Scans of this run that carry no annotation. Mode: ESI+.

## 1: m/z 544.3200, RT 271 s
(86.0978,5)
(266.1169,7)
(441.2611,21)
(442.2716,6)
(457.2559,100)
(458.2596,34)
(459.2722,6)
(467.2404,12)
(485.2618,6)
(544.3229,45)

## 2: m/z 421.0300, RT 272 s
(140.0258,5)
(140.0373,4)
(156.0210,3)
(253.0529,5)
(258.0783,4)
(265.0537,4)
(266.9972,19)
(293.0471,3)
(353.0336,3)
(421.0255,100)

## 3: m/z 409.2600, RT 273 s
(81.0712,2)
(95.0867,1)
(109.1024,1)
(121.1024,1)
(123.1182,2)
(255.2134,1)
(269.1401,1)
(295.1557,1)
(309.1702,1)
(409.2561,100)

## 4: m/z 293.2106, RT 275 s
(81.0704,48)
(93.0703,34)
(95.0870,39)
(107.0871,38)
(109.1028,30)
(121.1015,37)
(151.1117,100)
(177.1275,32)
(275.2004,70)
(277.2158,39)

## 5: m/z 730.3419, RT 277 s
(309.0844,4)
(366.1056,4)
(416.2505,3)
(438.1631,5)
(521.1995,3)
(640.2730,4)
(658.2847,12)
(659.2874,6)
(712.3298,6)
(730.3420,100)

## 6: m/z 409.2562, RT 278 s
(95.0871,1)
(123.1186,1)
(147.0459,1)
(269.1359,2)
(295.1516,1)
(320.2995,1)
(321.3038,1)
(369.1736,1)
(409.2559,100)

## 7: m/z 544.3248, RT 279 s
(155.0677,15)
(250.1181,14)
(266.1124,100)
(267.1218,20)
(353.1812,25)
(441.2594,18)
(457.2558,95)
(458.2584,29)
(485.2515,20)
(544.3234,60)

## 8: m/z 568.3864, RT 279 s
(144.1022,7)
(236.1490,100)
(237.1564,11)
(288.1436,11)
(306.1544,86)
(486.3211,10)
(504.3317,75)
(505.3357,33)
(520.3264,10)
(536.3596,11)

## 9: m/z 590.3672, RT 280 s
(225.0732,18)
(241.0680,71)
(328.1357,29)
(467.2401,29)
(473.2928,20)
(487.3015,24)
(499.2674,18)
(503.2980,100)
(504.3019,37)
(590.3663,89)

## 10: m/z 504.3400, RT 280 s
(81.0712,14)
(105.0714,12)
(123.0556,40)
(236.1492,100)
(237.1526,16)
(436.3154,11)
(468.3349,19)
(486.3427,40)
(487.3427,18)
(504.3352,77)

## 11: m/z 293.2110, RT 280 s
(79.0548,32)
(81.0705,41)
(93.0704,50)
(95.0860,42)
(107.0495,75)
(107.0859,32)
(151.1138,57)
(163.1117,100)
(229.1950,41)
(275.2004,78)

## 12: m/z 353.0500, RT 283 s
(118.0430,13)
(126.9947,8)
(127.0140,11)
(128.9918,12)
(156.0149,11)
(265.0038,7)
(283.0101,19)
(284.0174,7)
(285.0122,10)
(353.0457,100)

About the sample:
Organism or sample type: Zea mays
MS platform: Q-Exactive
This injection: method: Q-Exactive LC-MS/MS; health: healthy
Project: 3D-Maize I
Repository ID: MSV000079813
